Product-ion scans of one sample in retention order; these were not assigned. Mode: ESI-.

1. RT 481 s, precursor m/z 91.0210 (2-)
productMz <- c(74.9897, 93.0003, 91.0211, 59.9662, 59.0128, 75.9608)
ab <- c(100, 70, 15, 12, 5, 4)

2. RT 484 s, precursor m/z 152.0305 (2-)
productMz <- c(96.9591, 245.0491, 59.0128, 79.9563, 108.0446, 152.0340, 95.9512)
ab <- c(100, 24, 22, 19, 18, 7, 4)

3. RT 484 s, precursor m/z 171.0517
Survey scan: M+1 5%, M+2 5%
productMz <- c(111.0191, 128.0457, 59.0240, 99.0191, 171.0515)
ab <- c(100, 75, 11, 9, 4)

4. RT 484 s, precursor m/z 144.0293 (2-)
productMz <- c(82.0288, 126.0188, 72.0440, 144.0291)
ab <- c(100, 77, 8, 8)

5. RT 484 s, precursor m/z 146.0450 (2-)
productMz <- c(74.0237, 116.0344, 84.0445, 146.0450, 98.0239, 100.0757, 104.0339, 70.0285, 72.0442, 57.0332, 154.9806)
ab <- c(100, 48, 48, 37, 30, 21, 12, 12, 8, 4, 3)

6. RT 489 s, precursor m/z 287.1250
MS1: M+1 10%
productMz <- c(243.1352, 116.0708, 199.1087, 287.1250, 225.0883, 155.1182, 128.1074, 172.0973, 243.0998, 199.1437)
ab <- c(100, 36, 34, 31, 9, 7, 7, 6, 6, 3)

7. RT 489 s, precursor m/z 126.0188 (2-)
productMz <- c(82.0288, 126.0183)
ab <- c(100, 9)

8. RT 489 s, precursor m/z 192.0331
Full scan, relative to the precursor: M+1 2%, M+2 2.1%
productMz <- c(192.0333, 84.0446, 114.0547, 80.9638, 83.0299, 107.8810, 76.0326, 79.9605, 83.0740, 82.9457)
ab <- c(100, 37, 11, 8, 7, 6, 5, 5, 5, 5)

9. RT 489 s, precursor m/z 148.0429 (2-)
productMz <- c(148.0427, 132.8127, 77.9476, 107.8874, 154.9174, 58.9388, 83.4855, 76.2590, 100.0393, 73.0507, 132.9080, 83.5638, 83.6704, 70.0405, 146.5400, 100.5703, 69.8902, 58.9348)
ab <- c(100, 32, 27, 22, 21, 18, 17, 17, 17, 15, 15, 14, 14, 14, 13, 13, 12, 12)

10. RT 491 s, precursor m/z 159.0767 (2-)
productMz <- c(159.0771, 88.0394, 116.0708, 115.0867, 87.0554, 98.0603)
ab <- c(100, 44, 43, 29, 5, 5)

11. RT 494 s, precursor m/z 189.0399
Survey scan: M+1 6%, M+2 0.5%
productMz <- c(129.0185, 189.0402, 174.0165, 99.0078, 146.0815)
ab <- c(100, 48, 27, 16, 4)

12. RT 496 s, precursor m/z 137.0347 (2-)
productMz <- c(93.0448, 137.0348, 66.0338)
ab <- c(100, 18, 5)

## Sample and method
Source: Homo sapiens
Instrument: Thermo Q Exactive HF hybrid Orbitrap
This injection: material: feces; time: infancy; clinical group: not peanut allergic (tolerant); chromatography: HILIC; SeQuant ZIC-pHILIC (150 x 2.1 mm,5um); allergic infant: Tolerant infant
Title: Stool global metabolite levels in peanut allergy (Part 2)
